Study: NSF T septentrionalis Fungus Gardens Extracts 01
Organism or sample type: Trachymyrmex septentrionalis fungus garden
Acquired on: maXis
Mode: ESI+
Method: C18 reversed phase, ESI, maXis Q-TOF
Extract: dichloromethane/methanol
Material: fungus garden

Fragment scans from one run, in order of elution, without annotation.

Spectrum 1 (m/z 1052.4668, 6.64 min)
{"productMz": [213.1156, 234.1373, 259.1492, 267.1214, 376.2577, 388.1265, 430.2683, 436.2513, 486.0226, 508.3164, 519.3208, 523.2928, 567.3708, 596.2587, 611.3458, 663.2737, 745.2519, 793.5458, 816.0551, 870.4257, 889.0045, 899.2659, 922.4799, 958.3853, 968.3202, 993.4476, 1019.3972, 1052.4620], "int": [10, 11, 10, 13, 11, 12, 9, 9, 9, 8, 14, 10, 10, 11, 9, 9, 13, 11, 9, 11, 12, 8, 9, 10, 8, 28, 11, 100]}

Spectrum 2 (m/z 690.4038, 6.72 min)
{"productMz": [184.0737, 200.1104, 213.0924, 243.1674, 285.1113, 294.2098, 297.1788, 313.8675, 338.1126, 343.0777, 365.1350, 475.0746, 490.2387, 490.2707, 493.3155, 505.2424, 553.4116, 578.3419, 601.2206, 616.3751, 629.4063, 639.3636, 660.3740, 673.3940, 687.4244, 688.3530, 688.4479, 690.4012], "int": [16, 15, 13, 8, 8, 9, 8, 11, 9, 8, 13, 9, 9, 11, 10, 8, 8, 14, 9, 8, 12, 8, 9, 14, 8, 8, 18, 100]}

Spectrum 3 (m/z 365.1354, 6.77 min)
{"productMz": [210.9593, 215.1038, 217.1596, 231.0711, 233.0317, 245.0087, 251.1684, 268.1093, 278.8800, 293.2056, 321.1211, 334.1992, 351.1747, 365.1361], "int": [6, 10, 15, 17, 9, 15, 9, 4, 11, 21, 7, 9, 9, 100]}

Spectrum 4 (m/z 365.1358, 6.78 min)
{"productMz": [184.0757, 193.1053, 199.9679, 235.9362, 237.1317, 238.2519, 243.0755, 243.1005, 244.0733, 258.1920, 271.1686, 274.9350, 278.0730, 285.0693, 301.8115, 365.1356], "int": [10, 7, 10, 15, 8, 11, 5, 14, 5, 5, 13, 10, 8, 11, 9, 100]}

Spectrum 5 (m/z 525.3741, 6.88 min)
{"productMz": [184.0748, 218.1968, 222.0517, 222.1139, 227.0448, 251.1015, 268.0058, 271.1169, 276.1582, 283.0944, 285.1510, 295.2808, 303.1103, 314.1288, 323.2713, 342.0949, 350.2027, 353.1968, 377.1151, 416.2776, 435.1838, 435.9707, 457.3142, 495.1339, 507.2752, 509.3239, 523.2894, 525.3762], "int": [10, 9, 9, 11, 8, 9, 9, 9, 9, 9, 8, 10, 12, 9, 13, 8, 9, 8, 13, 8, 9, 11, 8, 9, 9, 13, 8, 100]}

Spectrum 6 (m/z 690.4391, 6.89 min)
{"productMz": [184.0733, 185.0791, 192.0399, 217.1043, 245.0445, 245.1512, 251.0941, 256.1642, 345.2582, 347.2203, 349.2295, 359.1333, 365.1421, 366.3137, 388.9767, 406.2412, 408.9105, 460.1423, 467.2199, 481.2130, 512.3010, 565.2963, 596.2729, 601.3046, 627.2480, 629.2634, 653.8151, 688.3076], "int": [100, 18, 19, 17, 13, 13, 15, 13, 15, 13, 15, 18, 29, 18, 15, 17, 12, 13, 12, 13, 17, 12, 13, 14, 20, 18, 20, 26]}

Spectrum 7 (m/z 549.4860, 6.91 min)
{"productMz": [205.1184, 216.1180, 261.1565, 271.0611, 281.1809, 290.1403, 327.1223, 329.0959, 334.1803, 337.1985, 351.1834, 372.2964, 377.1984, 377.3207, 412.1193, 416.9634, 433.1859, 439.3155, 452.2968, 456.9854, 457.2994, 489.0700, 491.2999, 515.3214, 529.3528, 546.5271, 547.2428, 547.3533], "int": [19, 18, 21, 24, 23, 23, 24, 19, 17, 20, 16, 20, 16, 24, 17, 18, 16, 19, 26, 25, 19, 18, 18, 30, 24, 21, 22, 100]}

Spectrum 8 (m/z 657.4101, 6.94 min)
{"productMz": [177.0528, 225.0511, 261.1185, 272.1753, 295.2274, 368.2204, 371.0470, 402.7014, 405.6909, 407.1944, 428.1602, 461.3562, 466.2326, 507.2531, 509.1741, 521.4030, 524.2463, 551.2239, 568.2305, 570.2338, 594.7719, 597.0178, 604.2653, 609.2180, 637.2406, 655.2266, 655.2746, 657.4127], "int": [6, 6, 4, 5, 4, 4, 6, 5, 5, 5, 7, 5, 4, 5, 11, 5, 4, 6, 17, 5, 5, 5, 5, 5, 6, 6, 4, 100]}

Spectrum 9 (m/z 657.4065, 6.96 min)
{"productMz": [197.0895, 201.1671, 296.2317, 311.2010, 315.1548, 349.2275, 362.3286, 387.1008, 399.2731, 412.0556, 451.7632, 453.3605, 509.1887, 509.2238, 511.3437, 521.2103, 524.2378, 541.2723, 563.2946, 568.2233, 591.2346, 609.2270, 613.3646, 621.2867, 639.3965, 655.2282, 655.3590, 657.4039], "int": [7, 8, 7, 7, 8, 8, 8, 7, 7, 9, 7, 8, 15, 7, 6, 7, 11, 7, 8, 22, 8, 14, 9, 7, 6, 15, 14, 100]}

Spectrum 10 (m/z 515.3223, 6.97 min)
{"productMz": [191.1460, 210.9658, 216.1899, 219.1364, 233.0039, 259.1253, 290.1402, 295.1333, 303.2126, 314.0248, 319.1888, 323.2275, 343.1490, 369.2260, 373.1821, 382.3417, 393.2870, 399.2500, 445.0859, 478.1890, 484.2779, 495.3144, 500.1959, 511.1521, 512.3168, 513.2825, 513.4105, 515.3199], "int": [8, 8, 6, 7, 7, 4, 6, 6, 6, 7, 7, 8, 10, 5, 7, 7, 7, 6, 6, 4, 6, 5, 4, 5, 5, 21, 7, 100]}

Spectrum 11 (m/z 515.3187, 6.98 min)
{"productMz": [212.1524, 215.1041, 226.0504, 230.1963, 231.0121, 233.1161, 238.9597, 253.0788, 253.1035, 255.1730, 268.8743, 271.0837, 275.2054, 315.1923, 373.3174, 376.1254, 377.1375, 407.0606, 417.1250, 445.1759, 457.2473, 458.7062, 469.3233, 479.2845, 483.3389, 495.3455, 513.3793, 515.3184], "int": [5, 5, 6, 4, 5, 5, 5, 4, 6, 5, 6, 6, 6, 4, 4, 5, 5, 4, 7, 6, 4, 4, 4, 5, 4, 4, 10, 100]}

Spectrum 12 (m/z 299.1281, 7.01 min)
{"productMz": [195.0660, 196.0677, 253.0875, 281.0735, 282.0894, 283.0894, 284.0920, 297.1133, 299.1252], "int": [100, 7, 6, 18, 67, 14, 6, 62, 21]}

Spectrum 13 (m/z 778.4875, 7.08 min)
{"productMz": [184.0739, 203.1044, 251.1645, 271.1315, 291.1875, 309.1960, 310.2133, 321.2430, 324.8846, 345.1950, 380.2435, 393.2662, 407.2587, 409.1163, 413.8116, 467.1411, 541.2395, 570.2720, 595.3882, 633.5360, 652.2206, 663.2063, 674.4358, 696.8977, 700.3361, 759.3688, 776.4705, 778.4890], "int": [100, 14, 16, 14, 16, 16, 16, 13, 13, 22, 13, 15, 15, 23, 16, 15, 14, 13, 14, 18, 22, 13, 18, 17, 16, 14, 15, 19]}

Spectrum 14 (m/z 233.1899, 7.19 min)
{"productMz": [172.0936, 173.1077, 175.1089, 187.1098, 199.1475, 201.1239, 202.1391, 203.1463, 207.1545, 217.1600, 218.1626, 219.1071, 219.1632, 233.1916], "int": [7, 6, 6, 6, 7, 6, 16, 7, 9, 100, 23, 7, 9, 61]}

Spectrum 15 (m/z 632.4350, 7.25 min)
{"productMz": [180.1404, 246.1139, 254.1232, 282.1355, 283.2763, 300.1431, 301.2971, 313.2798, 324.2239, 327.1857, 338.2738, 347.2141, 364.3222, 382.3052, 384.3234, 390.3346, 395.3575, 402.2630, 404.2834, 404.3414, 420.3492, 421.3482, 438.3548, 461.3011, 481.2566, 503.1675, 513.3263, 575.2217], "int": [14, 13, 18, 52, 13, 48, 21, 13, 16, 13, 15, 16, 14, 20, 20, 45, 15, 13, 16, 13, 100, 15, 24, 14, 14, 14, 13, 13]}

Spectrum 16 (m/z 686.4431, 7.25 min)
{"productMz": [184.0726, 200.0225, 202.0894, 253.1908, 260.1665, 266.2130, 267.2109, 292.2306, 329.2578, 335.2204, 351.1803, 404.1831, 422.2626, 425.2673, 430.9839, 439.2841, 440.2777, 451.2470, 453.2757, 457.3019, 472.1948, 473.6705, 526.4489, 554.3414, 603.2347, 638.3499, 684.3019, 686.4415], "int": [13, 4, 4, 5, 6, 7, 6, 4, 4, 4, 4, 7, 17, 4, 5, 6, 5, 5, 5, 4, 4, 4, 4, 4, 5, 4, 7, 100]}

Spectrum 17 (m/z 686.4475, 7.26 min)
{"productMz": [184.0740, 257.1120, 266.2076, 270.1402, 284.2215, 293.0204, 325.2510, 335.2339, 337.2832, 382.1811, 383.1743, 392.1171, 392.2625, 404.2449, 410.2746, 422.2659, 432.1752, 440.2582, 474.2828, 487.2173, 488.3675, 507.3466, 555.4311, 557.2913, 600.2723, 667.1971, 683.4382, 686.4402], "int": [52, 9, 20, 10, 12, 12, 10, 16, 9, 11, 11, 10, 11, 11, 9, 18, 9, 10, 11, 10, 11, 11, 10, 11, 9, 10, 12, 100]}

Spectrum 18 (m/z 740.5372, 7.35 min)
{"productMz": [184.0744, 195.0043, 253.2459, 272.1109, 288.9417, 300.1112, 319.2600, 330.6939, 332.0607, 335.1939, 337.1678, 357.2924, 442.2018, 454.1660, 458.8147, 549.4836, 550.4849, 550.6890, 551.4989, 552.5052, 557.3749, 574.2399, 599.4975, 604.1514, 621.3886, 706.3619, 738.3349, 738.4482], "int": [11, 73, 6, 7, 7, 6, 9, 7, 7, 8, 8, 7, 8, 7, 10, 90, 18, 9, 100, 44, 7, 7, 13, 8, 6, 7, 8, 11]}

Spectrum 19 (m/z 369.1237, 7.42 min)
{"productMz": [166.0790, 181.1002, 199.1132, 208.0361, 243.0518, 246.2225, 256.1262, 261.0643, 280.0767, 325.2859, 327.0833, 331.2224, 358.9165, 369.1203], "int": [23, 21, 16, 12, 24, 11, 29, 29, 11, 10, 13, 9, 5, 100]}

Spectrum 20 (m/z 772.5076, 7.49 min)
{"productMz": [174.1436, 184.0752, 203.1451, 206.9586, 217.1968, 285.1859, 305.2639, 318.2548, 333.1999, 334.2417, 415.0944, 424.2151, 424.9806, 452.2328, 453.3568, 492.3626, 493.1092, 537.2397, 595.4775, 596.4667, 596.8193, 597.4619, 607.4473, 609.4553, 610.4563, 649.4237, 699.2040, 770.4359], "int": [16, 42, 31, 20, 16, 20, 17, 19, 22, 16, 16, 17, 17, 16, 19, 17, 16, 17, 100, 62, 18, 23, 19, 64, 45, 18, 17, 16]}

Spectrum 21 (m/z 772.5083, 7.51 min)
{"productMz": [184.0737, 205.1603, 223.1394, 233.2005, 261.2225, 302.2526, 309.2299, 331.2213, 343.2995, 353.1336, 355.0686, 379.2568, 399.1262, 425.3343, 440.2731, 475.3251, 489.3006, 501.3457, 512.4067, 513.3461, 592.4404, 595.4669, 596.4680, 609.4469, 610.4549, 635.5134, 651.4231, 769.4664], "int": [25, 16, 23, 17, 22, 17, 18, 17, 20, 21, 27, 19, 16, 18, 16, 16, 17, 19, 16, 22, 21, 100, 59, 48, 37, 21, 17, 23]}

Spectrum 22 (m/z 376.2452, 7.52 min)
{"productMz": [195.1182, 203.1656, 204.0993, 229.1221, 247.0860, 250.1375, 264.1253, 266.9959, 306.1822, 316.2165, 319.1925, 331.9441, 376.2479], "int": [10, 19, 9, 17, 16, 8, 35, 10, 13, 20, 8, 11, 100]}

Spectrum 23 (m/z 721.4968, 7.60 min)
{"productMz": [184.0736, 185.0752, 313.2681, 325.2753, 327.2903, 549.4870, 550.4916, 551.5015, 552.5024, 688.4554], "int": [51, 4, 4, 7, 5, 100, 41, 79, 17, 7]}

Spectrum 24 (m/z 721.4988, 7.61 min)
{"productMz": [184.0731, 185.0789, 299.2631, 549.4871, 550.4937, 551.5018, 552.5106], "int": [54, 5, 5, 100, 28, 89, 18]}

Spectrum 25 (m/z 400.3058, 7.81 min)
{"productMz": [212.1477, 213.1550, 235.1474, 263.1535, 321.2697, 325.3552, 367.4081, 381.3289, 384.3220, 397.3382, 400.3116], "int": [44, 32, 51, 41, 47, 33, 35, 41, 30, 77, 100]}

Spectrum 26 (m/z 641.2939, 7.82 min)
{"productMz": [331.2232, 451.2078, 493.1860, 494.1855, 503.2028, 504.2341, 508.2410, 537.2592, 552.2367, 553.2338, 563.2180, 567.2217, 568.2244, 579.2218, 581.2392, 581.2803, 582.2510, 593.2410, 594.2424, 595.2511, 609.2854, 610.2840, 611.2439, 611.2714, 623.2562, 639.2444, 639.4245, 641.2964], "int": [8, 7, 16, 8, 6, 7, 10, 5, 43, 15, 6, 25, 6, 11, 7, 13, 7, 6, 5, 8, 5, 6, 7, 8, 10, 17, 7, 100]}

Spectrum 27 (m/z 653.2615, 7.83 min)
{"productMz": [169.1210, 204.1781, 223.1876, 230.1826, 295.1249, 334.2510, 383.2632, 467.3967, 479.2132, 491.2192, 494.2340, 517.2267, 535.2327, 561.2131, 566.2561, 573.2516, 579.2211, 580.2315, 591.3140, 593.2407, 594.2501, 595.2559, 621.2387, 622.2248, 650.4155, 651.2794, 651.4467, 653.2578], "int": [6, 7, 7, 7, 9, 7, 7, 8, 11, 12, 14, 26, 25, 7, 7, 7, 100, 42, 9, 33, 35, 10, 26, 7, 14, 10, 16, 54]}

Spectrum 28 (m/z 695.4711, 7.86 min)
{"productMz": [184.0744, 187.1439, 193.0922, 210.0871, 229.1932, 267.1591, 275.1921, 301.0901, 311.2747, 351.2218, 372.1634, 379.2654, 387.1848, 391.2508, 411.1911, 447.2627, 515.3687, 523.5310, 525.2921, 531.3947, 566.2542, 661.3806, 663.4882, 665.4684, 678.2339, 693.4359, 693.4745, 695.4683], "int": [11, 5, 4, 3, 4, 4, 4, 5, 3, 4, 3, 3, 3, 4, 4, 5, 4, 3, 3, 4, 4, 3, 6, 7, 4, 9, 9, 100]}

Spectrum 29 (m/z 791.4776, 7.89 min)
{"productMz": [175.1255, 229.1438, 275.0965, 299.1445, 308.1035, 313.2696, 316.2920, 331.2296, 335.2545, 336.2613, 355.2392, 373.1810, 375.1832, 405.3938, 448.1293, 467.3733, 467.4363, 472.1962, 480.3452, 483.3793, 516.2868, 541.0229, 611.4102, 683.4043, 753.6195, 756.4081, 788.5146, 789.4420], "int": [14, 40, 15, 34, 15, 76, 13, 19, 21, 16, 14, 58, 14, 14, 14, 100, 16, 14, 15, 20, 15, 14, 40, 16, 14, 14, 15, 14]}

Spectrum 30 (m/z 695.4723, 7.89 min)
{"productMz": [184.0749, 186.0774, 279.2000, 279.2267, 286.1830, 287.0675, 287.1704, 339.1354, 355.2571, 384.1095, 396.2862, 431.3298, 441.2113, 500.0738, 512.3898, 518.6878, 523.4908, 551.4195, 562.2653, 588.4498, 597.3762, 609.2707, 663.4449, 663.4832, 664.3755, 692.4337, 693.3942, 695.4720], "int": [16, 8, 5, 11, 5, 7, 9, 6, 7, 6, 6, 7, 6, 7, 5, 6, 10, 8, 5, 6, 7, 7, 6, 10, 5, 6, 9, 100]}

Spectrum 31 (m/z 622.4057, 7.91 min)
{"productMz": [180.1379, 211.1369, 233.1871, 278.1151, 313.2758, 334.1469, 335.2125, 335.2354, 352.1505, 357.9264, 367.2670, 375.2322, 480.2463, 481.2532, 481.3842, 482.3937, 510.2586, 551.2817, 552.2755, 553.2776, 563.2178, 565.2783, 566.2802, 587.3381, 590.3827, 606.2781, 619.4218, 620.4493], "int": [30, 15, 13, 18, 22, 12, 11, 11, 37, 12, 11, 13, 11, 16, 17, 21, 12, 12, 40, 11, 13, 100, 17, 12, 28, 22, 17, 16]}

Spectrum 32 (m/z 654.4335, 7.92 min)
{"productMz": [180.1364, 181.1429, 254.1727, 278.1158, 296.1218, 313.2777, 334.1415, 352.1515, 353.1532, 353.1988, 373.1992, 481.3853, 482.3791, 492.4022, 517.2319, 550.2553, 551.2545, 575.2427, 577.2391, 579.2430, 587.7274, 590.3819, 591.3775, 591.4175, 635.2534, 636.2699, 637.2721, 652.2838], "int": [47, 11, 8, 44, 15, 25, 44, 100, 19, 10, 8, 18, 10, 11, 10, 21, 9, 8, 12, 10, 8, 50, 20, 11, 8, 9, 13, 8]}

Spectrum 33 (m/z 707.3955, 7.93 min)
{"productMz": [184.0761, 195.0059, 220.1479, 229.1447, 239.2527, 300.2584, 319.2263, 333.0666, 333.1766, 335.1469, 335.2632, 359.2002, 365.1438, 461.2431, 481.3686, 499.3096, 505.3737, 508.4704, 512.3480, 537.4921, 538.4821, 544.1345, 633.4691, 670.4097, 683.9371, 704.4352, 705.5027, 707.3959], "int": [2, 2, 1, 1, 1, 1, 1, 1, 1, 1, 2, 1, 1, 1, 1, 1, 1, 1, 1, 4, 1, 1, 1, 1, 1, 1, 1, 100]}

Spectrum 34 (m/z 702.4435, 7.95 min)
{"productMz": [184.0706, 186.0760, 211.1354, 213.1492, 229.1416, 263.2351, 311.2263, 329.2301, 339.1750, 343.1436, 383.2410, 395.3080, 421.0045, 439.2665, 442.7683, 449.2119, 457.2849, 458.2809, 489.2238, 523.3259, 526.4311, 561.4827, 562.4896, 657.1284, 663.4396, 664.4636, 666.5027, 687.3381], "int": [44, 32, 100, 18, 27, 18, 14, 28, 20, 15, 15, 13, 14, 45, 13, 18, 20, 18, 18, 14, 14, 70, 36, 17, 17, 26, 17, 13]}

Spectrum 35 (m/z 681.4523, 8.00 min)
{"productMz": [170.0994, 171.1151, 200.1224, 217.1980, 219.1727, 221.1307, 235.1993, 261.2278, 266.0744, 323.2550, 346.2856, 351.2490, 352.1480, 353.2607, 371.2933, 411.3583, 445.2797, 477.3242, 521.2507, 531.2498, 614.2454, 630.4100, 634.2266, 648.3996, 678.4413, 679.4025, 679.4562, 681.4540], "int": [4, 4, 3, 4, 3, 6, 3, 6, 5, 3, 4, 9, 3, 7, 3, 4, 3, 3, 4, 4, 4, 3, 3, 3, 4, 7, 16, 100]}

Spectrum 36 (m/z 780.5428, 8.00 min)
{"productMz": [184.0734, 193.1269, 249.1848, 273.1804, 277.2139, 302.1410, 327.2909, 336.1503, 348.2271, 454.3246, 491.4072, 497.3608, 511.3752, 521.4129, 525.3240, 549.4880, 551.5047, 571.4772, 589.4835, 590.4828, 591.4818, 630.4150, 631.4240, 636.4331, 667.2187, 670.1694, 720.4773, 759.4073], "int": [100, 18, 15, 14, 20, 15, 15, 18, 17, 15, 18, 15, 15, 25, 20, 22, 15, 17, 77, 27, 17, 67, 16, 17, 17, 18, 17, 16]}

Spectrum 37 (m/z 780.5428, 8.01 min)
{"productMz": [184.0735, 214.9442, 227.0693, 247.1347, 267.1718, 275.1426, 318.1437, 334.1425, 352.4303, 409.3237, 467.3674, 471.1786, 507.4044, 508.4081, 549.4822, 551.5063, 586.4532, 589.4800, 590.4875, 591.2887, 591.4166, 613.4145, 621.5110, 630.4161, 631.4029, 708.5416, 777.5206, 780.5472], "int": [100, 8, 8, 10, 8, 11, 25, 8, 10, 8, 18, 9, 34, 10, 11, 12, 9, 29, 10, 8, 8, 8, 9, 19, 22, 9, 11, 22]}

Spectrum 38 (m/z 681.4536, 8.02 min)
{"productMz": [180.1436, 193.0449, 200.1279, 211.0615, 245.1874, 323.1085, 331.1713, 338.1289, 352.1505, 353.1183, 369.1035, 371.2875, 377.3372, 411.3586, 495.3692, 513.3361, 527.3193, 553.2884, 578.3087, 622.3705, 647.3967, 651.3958, 678.4291, 678.4760, 679.3127, 679.4614, 679.5167, 681.4535], "int": [5, 4, 4, 4, 3, 4, 4, 4, 6, 5, 3, 4, 4, 7, 4, 4, 4, 5, 6, 3, 5, 3, 9, 5, 16, 17, 5, 100]}

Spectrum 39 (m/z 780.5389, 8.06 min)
{"productMz": [183.1040, 184.0756, 221.1736, 277.2019, 278.2181, 295.2221, 313.2739, 315.2291, 318.1475, 336.1530, 368.1426, 374.1840, 392.1839, 447.2349, 467.3700, 468.3725, 481.3893, 521.4193, 549.4805, 551.5148, 571.4949, 589.4817, 590.4916, 613.3917, 630.4113, 631.4205, 712.4922, 777.4757], "int": [7, 88, 8, 7, 8, 7, 20, 7, 10, 7, 7, 8, 23, 8, 100, 24, 7, 18, 15, 13, 7, 66, 20, 8, 49, 18, 8, 9]}

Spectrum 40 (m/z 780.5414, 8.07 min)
{"productMz": [184.0758, 277.2101, 313.2739, 318.1411, 333.2268, 335.1483, 351.2646, 367.1855, 393.2449, 436.2747, 467.3729, 472.1670, 507.4011, 521.4155, 522.4163, 549.4828, 551.5362, 589.4783, 590.4723, 590.5180, 611.4718, 630.4123, 631.4161, 677.4587, 684.6755, 715.4742, 748.5868, 777.3354], "int": [100, 9, 16, 15, 8, 9, 9, 9, 9, 18, 91, 9, 32, 33, 9, 35, 9, 54, 10, 9, 10, 35, 31, 12, 12, 9, 9, 10]}

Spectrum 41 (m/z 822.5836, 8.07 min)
{"productMz": [184.0723, 185.0770, 232.2043, 233.1564, 299.1088, 333.2365, 347.2377, 404.2004, 495.3884, 511.3326, 513.3653, 650.4251, 650.4578, 705.6640, 765.4749, 766.4689, 767.4815, 772.5486, 790.5985, 818.4221, 822.5945], "int": [100, 6, 6, 5, 4, 8, 4, 5, 4, 6, 6, 9, 6, 5, 11, 8, 11, 11, 5, 5, 13]}

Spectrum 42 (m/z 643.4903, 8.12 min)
{"productMz": [163.1084, 194.0853, 199.0945, 203.0328, 218.1157, 220.0634, 221.1508, 228.1606, 273.1820, 275.1621, 313.1068, 315.0745, 317.1238, 333.2399, 334.2442, 335.1899, 453.6974, 457.3593, 538.2541, 540.3120, 542.4343, 581.2712, 590.2155, 599.2833, 625.3875, 641.3594, 641.3981, 641.4626], "int": [11, 8, 8, 8, 11, 9, 8, 9, 7, 11, 8, 9, 7, 100, 33, 9, 8, 10, 7, 7, 7, 7, 9, 7, 7, 12, 9, 8]}

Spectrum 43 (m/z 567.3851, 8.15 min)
{"productMz": [184.0749, 222.1115, 226.2171, 241.1226, 301.1382, 303.3004, 311.3134, 326.2718, 333.2827, 434.1295, 435.1730, 437.4901, 448.2576, 467.3664, 495.3113, 505.3419, 513.2897, 513.3411, 526.4192, 531.2618, 537.5166, 538.2615, 547.3329, 547.4009, 564.4659, 565.3572, 565.3912, 567.3871], "int": [2, 3, 3, 2, 2, 2, 2, 2, 11, 4, 2, 3, 3, 3, 3, 2, 3, 3, 4, 4, 3, 3, 6, 3, 2, 4, 3, 100]}

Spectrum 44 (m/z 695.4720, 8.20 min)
{"productMz": [184.0762, 227.1908, 241.2091, 247.2112, 261.2211, 279.2297, 313.2264, 341.1898, 350.7391, 363.2576, 375.2937, 414.2455, 434.0840, 477.3507, 521.4219, 524.4687, 527.4089, 553.4645, 634.3748, 636.3885, 646.2565, 649.3229, 665.2453, 665.4648, 667.4482, 692.4812, 693.4495, 695.4739], "int": [5, 4, 3, 3, 2, 3, 3, 3, 3, 3, 3, 3, 3, 3, 4, 4, 3, 3, 3, 3, 3, 3, 3, 7, 3, 4, 15, 100]}

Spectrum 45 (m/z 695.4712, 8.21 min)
{"productMz": [183.1138, 184.0423, 188.0814, 207.1788, 263.2375, 283.1117, 283.1958, 321.1866, 333.1762, 335.1881, 350.2410, 365.3015, 455.3815, 501.3488, 505.9352, 524.4719, 531.2919, 553.4409, 567.3642, 635.2684, 639.2812, 640.5887, 650.4410, 662.4153, 665.4590, 693.4012, 693.4472, 695.4704], "int": [2, 3, 2, 2, 2, 2, 2, 3, 2, 2, 3, 3, 3, 2, 2, 3, 2, 3, 2, 2, 3, 2, 2, 2, 5, 3, 8, 100]}

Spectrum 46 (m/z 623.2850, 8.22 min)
{"productMz": [267.1383, 283.2858, 346.1444, 351.9585, 427.3575, 451.2251, 466.2411, 479.3767, 517.2313, 533.2524, 537.2340, 540.0078, 545.2129, 547.2200, 563.2172, 564.2560, 566.2520, 573.2123, 573.2500, 574.2190, 575.2211, 605.2742, 606.2748, 607.2634, 621.2704, 621.3692, 621.4332, 623.2816], "int": [5, 7, 6, 6, 6, 6, 6, 6, 7, 6, 11, 7, 6, 8, 6, 9, 6, 17, 13, 9, 7, 14, 15, 6, 16, 9, 10, 100]}

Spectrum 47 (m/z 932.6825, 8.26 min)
{"productMz": [313.2860, 455.3636, 477.3316, 478.3355, 479.3280, 495.3420, 496.3467], "int": [4, 5, 100, 45, 6, 29, 5]}

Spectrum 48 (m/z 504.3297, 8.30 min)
{"productMz": [190.1234, 193.0480, 197.0823, 199.1092, 202.1068, 205.1348, 208.0570, 228.9771, 234.1392, 235.1633, 236.1303, 237.1326, 265.1145, 293.2069, 303.1591, 350.1709, 386.1970, 390.1891, 392.1993, 393.2033, 396.3243, 400.1916, 407.0530, 501.3117, 501.3758, 502.3000, 502.3784, 504.3327], "int": [12, 9, 19, 12, 13, 8, 15, 8, 8, 10, 18, 23, 10, 13, 8, 11, 9, 16, 21, 9, 11, 10, 9, 17, 8, 19, 11, 100]}

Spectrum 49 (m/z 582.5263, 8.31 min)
{"productMz": [188.1387, 193.1259, 217.1242, 227.1237, 234.1547, 235.1838, 245.2275, 255.1241, 256.1661, 280.1907, 286.1198, 293.1671, 307.1447, 347.2966, 348.3050, 381.2871, 409.2614, 413.3504, 449.2971, 458.3906, 483.4286, 484.4467, 501.8900, 537.3040, 552.3116, 555.2479, 564.3900, 576.6774], "int": [9, 12, 11, 11, 19, 11, 9, 9, 12, 10, 16, 14, 11, 100, 17, 12, 12, 9, 14, 12, 10, 12, 15, 13, 17, 9, 10, 9]}

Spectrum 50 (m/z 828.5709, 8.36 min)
{"productMz": [181.0655, 184.0747, 185.0811, 185.1435, 209.1177, 221.0554, 262.1419, 303.1031, 357.1956, 363.1743, 427.2378, 436.2398, 502.3135, 508.3966, 518.3195, 551.2256, 577.2529, 631.5009, 663.5674, 687.5214, 744.3695, 767.4832, 768.4595, 768.4902, 778.5357, 779.5485, 780.5726, 826.4620], "int": [4, 100, 5, 4, 5, 4, 5, 5, 4, 4, 4, 6, 7, 6, 6, 4, 5, 5, 4, 4, 5, 11, 8, 6, 22, 5, 5, 4]}

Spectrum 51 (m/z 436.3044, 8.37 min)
{"productMz": [173.1276, 184.0736, 207.2050, 217.1654, 217.1966, 220.1415, 239.1430, 239.1809, 256.2058, 263.1786, 267.1774, 276.9438, 279.2156, 284.1101, 292.1946, 293.2237, 299.2248, 309.2721, 313.2757, 317.2007, 351.2283, 399.3278, 407.0460, 419.2605, 422.3405, 433.3355, 434.5204, 436.3037], "int": [13, 15, 10, 14, 12, 15, 8, 7, 8, 10, 9, 14, 7, 7, 10, 8, 13, 11, 10, 13, 14, 8, 10, 8, 9, 11, 5, 100]}
